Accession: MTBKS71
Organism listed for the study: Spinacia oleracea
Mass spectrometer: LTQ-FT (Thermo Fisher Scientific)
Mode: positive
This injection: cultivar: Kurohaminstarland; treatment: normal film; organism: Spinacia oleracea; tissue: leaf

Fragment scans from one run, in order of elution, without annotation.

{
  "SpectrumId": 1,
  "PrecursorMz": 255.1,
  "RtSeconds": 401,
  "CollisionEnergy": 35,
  "m_z": [93.2, 95.3, 97.2, 122.6, 127.2, 130.2, 135.2, 138.0, 141.3, 145.1, 161.8, 163.0, 176.0, 181.1, 184.0, 195.5, 209.0, 219.1, 226.2, 237.1, 240.3, 246.2],
  "int": [68, 4, 9, 14, 11, 100, 9, 5, 9, 27, 6, 77, 7, 12, 11, 7, 8, 12, 11, 83, 7, 19]
}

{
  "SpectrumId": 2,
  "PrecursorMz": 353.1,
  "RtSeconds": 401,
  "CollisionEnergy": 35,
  "m_z": [118.2, 155.2, 162.1, 174.2, 191.1, 195.0, 207.3, 232.2, 235.2, 236.1, 255.0, 272.3, 274.4, 292.1, 293.2, 307.0, 308.0, 308.6, 324.3, 325.2, 334.1, 335.2],
  "int": [11, 20, 66, 20, 15, 8, 22, 12, 57, 11, 100, 11, 9, 10, 12, 62, 55, 9, 16, 8, 11, 31]
}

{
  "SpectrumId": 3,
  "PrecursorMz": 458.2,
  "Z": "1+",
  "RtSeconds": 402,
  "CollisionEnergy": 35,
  "m_z": [188.3, 204.3, 270.5, 277.6, 325.1, 367.0, 416.4, 441.0],
  "int": [64, 79, 30, 51, 51, 100, 83, 91]
}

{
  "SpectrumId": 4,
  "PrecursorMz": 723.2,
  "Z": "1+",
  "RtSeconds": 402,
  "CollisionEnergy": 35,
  "m_z": [483.1, 534.2, 542.9, 713.5],
  "int": [67, 39, 82, 100]
}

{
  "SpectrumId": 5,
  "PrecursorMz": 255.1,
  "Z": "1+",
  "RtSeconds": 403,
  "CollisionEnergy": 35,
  "m_z": [81.3, 85.0, 93.2, 109.5, 111.3, 127.1, 130.3, 145.1, 146.3, 149.2, 159.8, 161.1, 163.0, 171.1, 185.2, 197.8, 200.6, 201.4, 209.3, 219.3, 227.0, 237.1],
  "int": [5, 6, 56, 4, 5, 7, 42, 4, 6, 5, 6, 4, 100, 8, 5, 6, 7, 3, 3, 21, 5, 59]
}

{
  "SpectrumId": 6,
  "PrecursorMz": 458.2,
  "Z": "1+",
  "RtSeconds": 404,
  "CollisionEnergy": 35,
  "m_z": [203.2, 296.2, 344.7, 395.0, 440.0],
  "int": [45, 42, 61, 100, 57]
}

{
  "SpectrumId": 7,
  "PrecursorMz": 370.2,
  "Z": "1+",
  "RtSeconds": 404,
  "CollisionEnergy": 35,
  "m_z": [116.2, 241.2],
  "int": [100, 2]
}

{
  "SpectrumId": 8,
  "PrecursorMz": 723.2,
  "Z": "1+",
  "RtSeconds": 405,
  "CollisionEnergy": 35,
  "m_z": [340.2, 441.1, 479.2, 656.3],
  "int": [29, 64, 74, 100]
}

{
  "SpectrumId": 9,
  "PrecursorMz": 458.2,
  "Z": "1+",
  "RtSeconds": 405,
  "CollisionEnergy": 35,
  "m_z": [295.5, 324.4],
  "int": [100, 16]
}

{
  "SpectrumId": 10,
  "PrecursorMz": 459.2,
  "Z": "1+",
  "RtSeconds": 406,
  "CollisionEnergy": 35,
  "m_z": [296.6, 388.8],
  "int": [100, 99]
}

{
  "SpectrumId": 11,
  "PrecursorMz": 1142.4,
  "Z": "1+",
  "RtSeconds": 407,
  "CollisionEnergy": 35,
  "m_z": [802.3, 835.7, 881.3, 898.5, 997.5, 1012.1, 1082.7, 1083.5, 1084.5, 1123.6, 1124.5],
  "int": [4, 7, 3, 5, 2, 2, 8, 100, 18, 21, 14]
}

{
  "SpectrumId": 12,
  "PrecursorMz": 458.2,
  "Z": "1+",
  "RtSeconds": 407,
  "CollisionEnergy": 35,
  "m_z": [278.0, 295.2],
  "int": [100, 62]
}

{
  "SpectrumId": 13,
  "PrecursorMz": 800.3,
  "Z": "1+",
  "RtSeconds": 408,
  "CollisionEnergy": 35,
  "m_z": [636.2],
  "int": [100]
}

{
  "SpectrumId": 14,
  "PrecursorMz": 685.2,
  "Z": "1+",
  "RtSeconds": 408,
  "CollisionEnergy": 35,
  "m_z": [282.0, 359.4, 429.7],
  "int": [68, 100, 28]
}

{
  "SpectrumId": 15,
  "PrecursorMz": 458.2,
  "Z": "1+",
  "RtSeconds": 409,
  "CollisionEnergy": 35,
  "m_z": [134.2, 214.5, 286.2, 412.4],
  "int": [54, 69, 38, 100]
}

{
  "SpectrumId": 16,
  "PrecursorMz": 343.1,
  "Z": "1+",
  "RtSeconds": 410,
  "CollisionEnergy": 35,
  "m_z": [96.8, 145.1, 162.7, 164.2, 180.0, 181.1, 189.3, 193.6, 195.3, 201.1, 236.1, 259.2, 271.2, 275.2, 288.7, 289.9, 306.8, 307.4, 315.2, 325.0, 326.0, 327.1],
  "int": [4, 6, 10, 4, 19, 7, 5, 4, 4, 4, 7, 6, 12, 8, 24, 36, 4, 5, 13, 100, 13, 6]
}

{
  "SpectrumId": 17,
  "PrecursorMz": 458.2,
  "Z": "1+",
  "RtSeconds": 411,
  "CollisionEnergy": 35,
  "m_z": [134.2, 277.9, 288.8, 295.2, 296.2, 321.3, 325.1, 358.9],
  "int": [37, 34, 89, 100, 17, 60, 19, 27]
}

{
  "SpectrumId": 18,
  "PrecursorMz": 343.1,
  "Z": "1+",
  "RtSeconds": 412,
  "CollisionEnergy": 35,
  "m_z": [116.1, 127.4, 163.0, 180.1, 230.0, 253.1, 258.8, 260.0, 270.9, 272.2, 274.2, 281.3, 286.2, 288.5, 289.7, 290.3, 315.1, 324.9, 326.0, 326.8, 333.5],
  "int": [3, 6, 8, 42, 5, 16, 25, 3, 11, 4, 5, 6, 2, 9, 27, 7, 52, 100, 30, 12, 11]
}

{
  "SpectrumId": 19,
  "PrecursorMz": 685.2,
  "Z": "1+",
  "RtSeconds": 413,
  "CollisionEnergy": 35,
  "m_z": [341.0, 342.2],
  "int": [46, 100]
}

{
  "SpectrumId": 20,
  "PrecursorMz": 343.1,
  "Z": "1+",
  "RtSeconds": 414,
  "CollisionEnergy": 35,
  "m_z": [145.1, 175.2, 180.1, 181.3, 193.8, 231.3, 236.3, 253.7, 259.2, 272.2, 282.1, 288.6, 289.3, 290.1, 296.9, 307.9, 315.2, 316.1, 324.9, 325.9, 328.0, 333.8],
  "int": [11, 17, 11, 13, 28, 7, 19, 10, 10, 10, 14, 38, 14, 48, 12, 26, 46, 11, 100, 12, 19, 23]
}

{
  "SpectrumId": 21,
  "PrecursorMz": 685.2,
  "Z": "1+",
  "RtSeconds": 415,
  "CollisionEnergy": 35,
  "m_z": [341.2, 362.9, 668.2],
  "int": [100, 31, 20]
}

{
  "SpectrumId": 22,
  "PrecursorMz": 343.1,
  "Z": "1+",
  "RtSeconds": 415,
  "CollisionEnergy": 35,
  "m_z": [126.8, 128.3, 130.3, 136.2, 145.2, 161.8, 163.1, 180.0, 269.3, 271.2, 272.0, 289.0, 290.0, 297.0, 311.0, 315.2, 324.9, 325.9, 327.2, 328.2, 329.3, 333.6],
  "int": [8, 6, 5, 7, 11, 4, 11, 8, 9, 8, 10, 16, 31, 7, 10, 9, 100, 33, 5, 22, 7, 8]
}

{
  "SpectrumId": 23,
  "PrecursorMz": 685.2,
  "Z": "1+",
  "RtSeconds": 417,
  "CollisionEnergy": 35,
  "m_z": [473.5],
  "int": [100]
}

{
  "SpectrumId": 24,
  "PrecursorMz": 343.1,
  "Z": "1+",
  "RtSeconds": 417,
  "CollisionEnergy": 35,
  "m_z": [146.1, 162.9, 164.2, 181.0, 243.8, 259.7, 269.2, 271.1, 272.1, 274.9, 277.3, 288.5, 289.9, 305.8, 310.9, 314.2, 315.2, 323.9, 325.1, 326.1, 328.1, 334.2],
  "int": [9, 17, 5, 18, 3, 3, 10, 15, 9, 9, 6, 4, 31, 6, 6, 8, 16, 3, 100, 14, 22, 9]
}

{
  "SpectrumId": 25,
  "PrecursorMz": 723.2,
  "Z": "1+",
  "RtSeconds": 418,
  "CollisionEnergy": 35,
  "m_z": [542.6, 663.2],
  "int": [17, 100]
}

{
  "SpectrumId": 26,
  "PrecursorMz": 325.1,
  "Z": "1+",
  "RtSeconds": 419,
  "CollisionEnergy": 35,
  "m_z": [127.2, 145.0, 163.1, 212.1, 253.0, 258.7, 268.1, 269.2, 270.9, 288.8, 307.1],
  "int": [3, 6, 9, 4, 3, 5, 100, 19, 10, 31, 3]
}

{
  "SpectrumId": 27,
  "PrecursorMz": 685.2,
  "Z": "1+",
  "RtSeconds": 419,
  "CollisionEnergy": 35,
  "m_z": [524.3],
  "int": [100]
}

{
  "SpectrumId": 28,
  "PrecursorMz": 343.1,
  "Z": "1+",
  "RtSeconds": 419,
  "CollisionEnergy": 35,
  "m_z": [127.0, 156.2, 163.3, 175.3, 192.7, 230.6, 274.3, 274.9, 288.6, 290.0, 302.2, 308.2, 315.1, 324.7, 325.3, 326.3, 328.3, 333.6, 334.3],
  "int": [10, 6, 2, 3, 4, 3, 3, 2, 5, 3, 4, 7, 21, 100, 3, 4, 4, 6, 12]
}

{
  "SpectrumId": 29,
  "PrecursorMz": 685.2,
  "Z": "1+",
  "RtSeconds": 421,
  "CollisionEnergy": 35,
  "m_z": [429.4],
  "int": [100]
}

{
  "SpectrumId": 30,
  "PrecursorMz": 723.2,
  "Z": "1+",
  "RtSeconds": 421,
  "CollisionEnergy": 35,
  "m_z": [562.1, 679.9],
  "int": [75, 100]
}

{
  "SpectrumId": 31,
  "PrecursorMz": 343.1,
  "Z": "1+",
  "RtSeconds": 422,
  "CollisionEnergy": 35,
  "m_z": [109.3, 145.1, 156.2, 163.1, 181.0, 274.3, 275.3, 289.0, 289.9, 296.4, 298.0, 300.2, 309.2, 314.1, 315.1, 319.8, 323.3, 324.4, 325.0, 326.0, 328.6, 334.0],
  "int": [4, 5, 10, 22, 5, 10, 16, 8, 13, 10, 7, 5, 8, 5, 21, 10, 7, 29, 100, 20, 14, 14]
}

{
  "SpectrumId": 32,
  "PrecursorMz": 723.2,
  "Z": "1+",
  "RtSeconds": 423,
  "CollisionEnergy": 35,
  "m_z": [219.2],
  "int": [100]
}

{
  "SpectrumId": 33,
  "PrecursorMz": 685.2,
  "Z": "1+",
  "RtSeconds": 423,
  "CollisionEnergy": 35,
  "m_z": [298.9, 380.5, 429.4, 433.0, 487.3, 495.5, 556.0, 620.8],
  "int": [49, 26, 21, 21, 100, 36, 44, 93]
}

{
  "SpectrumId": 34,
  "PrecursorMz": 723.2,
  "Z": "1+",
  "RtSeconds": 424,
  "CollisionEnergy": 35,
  "m_z": [223.3, 366.4, 626.5],
  "int": [38, 67, 100]
}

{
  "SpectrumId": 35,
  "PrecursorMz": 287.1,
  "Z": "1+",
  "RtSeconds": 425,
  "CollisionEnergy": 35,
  "m_z": [168.2, 169.2, 186.1, 197.1, 223.2, 241.1, 269.2],
  "int": [13, 5, 100, 17, 2, 7, 6]
}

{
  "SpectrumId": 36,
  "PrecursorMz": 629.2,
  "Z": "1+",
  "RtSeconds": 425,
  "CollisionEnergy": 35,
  "m_z": [186.2, 213.5, 287.1, 305.9, 415.1, 571.1, 610.4],
  "int": [29, 30, 100, 9, 62, 36, 67]
}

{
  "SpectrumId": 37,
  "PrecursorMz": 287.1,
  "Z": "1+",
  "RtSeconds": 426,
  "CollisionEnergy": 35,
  "m_z": [168.1, 169.2, 186.1, 197.1, 223.1, 241.1, 269.1],
  "int": [13, 5, 100, 16, 3, 6, 6]
}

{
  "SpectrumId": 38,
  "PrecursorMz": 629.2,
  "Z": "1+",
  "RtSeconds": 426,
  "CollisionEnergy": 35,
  "m_z": [323.7, 402.2, 455.3, 596.2],
  "int": [41, 49, 100, 95]
}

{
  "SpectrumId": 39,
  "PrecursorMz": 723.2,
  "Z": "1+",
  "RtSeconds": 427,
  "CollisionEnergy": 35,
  "m_z": [219.2, 274.3, 363.9, 511.6, 543.3, 675.0, 680.5],
  "int": [50, 57, 44, 91, 66, 57, 100]
}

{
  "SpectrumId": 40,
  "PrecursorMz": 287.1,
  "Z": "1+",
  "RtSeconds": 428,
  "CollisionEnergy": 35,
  "m_z": [168.1, 169.1, 186.1, 197.1, 223.1, 241.2, 269.2],
  "int": [13, 5, 100, 18, 3, 7, 6]
}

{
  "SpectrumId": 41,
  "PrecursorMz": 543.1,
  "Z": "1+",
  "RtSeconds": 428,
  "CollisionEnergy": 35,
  "m_z": [363.1, 381.1],
  "int": [56, 100]
}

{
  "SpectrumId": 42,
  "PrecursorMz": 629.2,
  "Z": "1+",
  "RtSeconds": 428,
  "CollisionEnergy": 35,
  "m_z": [253.3, 277.2, 287.5, 324.2, 384.4, 396.2, 397.3, 448.4, 467.1, 475.2, 490.2, 523.1, 610.3, 611.1],
  "int": [16, 31, 55, 68, 29, 13, 29, 100, 37, 20, 30, 26, 46, 77]
}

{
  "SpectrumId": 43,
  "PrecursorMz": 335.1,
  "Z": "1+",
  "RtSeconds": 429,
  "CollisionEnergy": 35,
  "m_z": [123.1, 203.1],
  "int": [100, 2]
}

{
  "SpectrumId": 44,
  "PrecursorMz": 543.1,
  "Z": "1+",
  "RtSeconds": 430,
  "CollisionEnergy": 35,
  "m_z": [363.1, 381.1],
  "int": [54, 100]
}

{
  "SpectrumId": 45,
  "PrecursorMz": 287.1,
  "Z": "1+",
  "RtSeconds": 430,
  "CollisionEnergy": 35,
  "m_z": [168.1, 169.2, 186.1, 197.0, 223.2, 241.2, 269.2],
  "int": [13, 4, 100, 17, 3, 7, 6]
}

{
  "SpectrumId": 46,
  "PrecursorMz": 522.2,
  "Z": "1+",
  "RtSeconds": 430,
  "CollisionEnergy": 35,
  "m_z": [315.9, 342.8, 376.1, 403.2, 485.8, 504.7],
  "int": [63, 71, 22, 100, 22, 24]
}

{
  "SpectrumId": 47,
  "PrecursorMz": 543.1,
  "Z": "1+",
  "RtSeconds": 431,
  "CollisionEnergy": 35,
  "m_z": [363.1, 381.0],
  "int": [52, 100]
}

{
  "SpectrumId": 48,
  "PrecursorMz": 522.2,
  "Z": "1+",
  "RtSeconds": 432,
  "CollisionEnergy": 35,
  "m_z": [229.9, 304.1, 324.8, 387.1, 392.9, 421.2, 441.3],
  "int": [17, 21, 36, 53, 100, 17, 75]
}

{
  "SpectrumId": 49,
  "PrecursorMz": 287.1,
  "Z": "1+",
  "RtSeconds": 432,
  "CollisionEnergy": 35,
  "m_z": [168.1, 169.2, 186.1, 197.2, 223.2, 241.2, 269.1],
  "int": [12, 5, 100, 18, 2, 7, 7]
}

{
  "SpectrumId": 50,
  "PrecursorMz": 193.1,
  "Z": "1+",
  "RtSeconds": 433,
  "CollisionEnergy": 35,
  "m_z": [67.1, 86.9, 122.5, 123.4, 129.1, 147.1, 157.4, 164.7, 165.4, 170.2, 175.2, 178.8, 185.2],
  "int": [2, 4, 2, 4, 16, 100, 5, 8, 4, 7, 25, 5, 2]
}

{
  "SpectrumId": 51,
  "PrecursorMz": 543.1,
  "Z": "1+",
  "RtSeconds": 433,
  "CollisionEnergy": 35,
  "m_z": [363.0, 381.1],
  "int": [28, 100]
}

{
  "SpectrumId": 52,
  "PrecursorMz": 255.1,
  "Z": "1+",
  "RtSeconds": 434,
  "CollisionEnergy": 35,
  "m_z": [123.1],
  "int": [100]
}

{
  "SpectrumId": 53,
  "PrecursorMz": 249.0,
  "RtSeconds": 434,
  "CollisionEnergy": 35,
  "m_z": [86.2, 101.1, 130.1, 147.5, 148.2, 149.2, 185.1, 191.4, 202.3, 203.4, 207.2, 212.0, 213.2, 214.1, 218.5, 219.4, 221.1, 230.2, 231.1, 232.1, 239.6, 240.3],
  "int": [10, 13, 9, 9, 36, 9, 8, 12, 12, 8, 11, 72, 22, 8, 7, 13, 8, 100, 92, 64, 10, 9]
}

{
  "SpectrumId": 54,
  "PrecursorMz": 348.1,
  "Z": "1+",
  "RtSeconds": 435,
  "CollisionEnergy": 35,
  "m_z": [119.2, 136.1],
  "int": [6, 100]
}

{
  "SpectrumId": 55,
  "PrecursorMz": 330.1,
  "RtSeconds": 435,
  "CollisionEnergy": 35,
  "m_z": [136.1, 150.1, 168.2, 254.1, 286.1, 312.2, 315.9],
  "int": [7, 56, 100, 2, 2, 6, 2]
}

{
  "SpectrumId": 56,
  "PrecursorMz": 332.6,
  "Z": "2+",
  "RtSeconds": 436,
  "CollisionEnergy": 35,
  "m_z": [122.2, 123.1, 136.2, 152.1, 170.1, 232.1, 314.1, 428.0, 524.1, 541.9],
  "int": [2, 100, 6, 3, 11, 6, 2, 3, 52, 94]
}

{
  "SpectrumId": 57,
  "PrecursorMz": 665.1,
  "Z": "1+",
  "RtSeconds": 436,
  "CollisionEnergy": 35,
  "m_z": [232.1, 233.1, 428.2, 429.1, 445.1, 524.0, 525.1, 541.9, 542.9],
  "int": [10, 7, 6, 5, 3, 47, 100, 37, 72]
}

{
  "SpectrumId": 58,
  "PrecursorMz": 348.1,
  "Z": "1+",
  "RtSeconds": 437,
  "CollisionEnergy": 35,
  "m_z": [119.1, 136.1, 332.0],
  "int": [7, 100, 3]
}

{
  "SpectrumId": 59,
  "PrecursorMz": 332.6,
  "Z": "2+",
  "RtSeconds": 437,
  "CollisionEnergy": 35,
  "m_z": [123.1, 136.2, 170.2, 232.2, 318.1, 428.0, 524.0, 542.0],
  "int": [100, 5, 4, 6, 5, 5, 59, 97]
}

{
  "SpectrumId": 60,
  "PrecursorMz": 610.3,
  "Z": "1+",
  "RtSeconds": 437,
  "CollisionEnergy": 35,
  "m_z": [174.2, 192.2, 195.2, 224.2, 236.1, 336.2, 365.2, 366.3, 368.2, 369.3, 397.2, 398.2, 434.2, 436.2, 437.1, 448.2, 449.2, 577.2, 578.3, 591.3, 592.3],
  "int": [3, 2, 17, 4, 9, 3, 14, 5, 12, 2, 100, 22, 3, 13, 2, 100, 20, 23, 8, 3, 3]
}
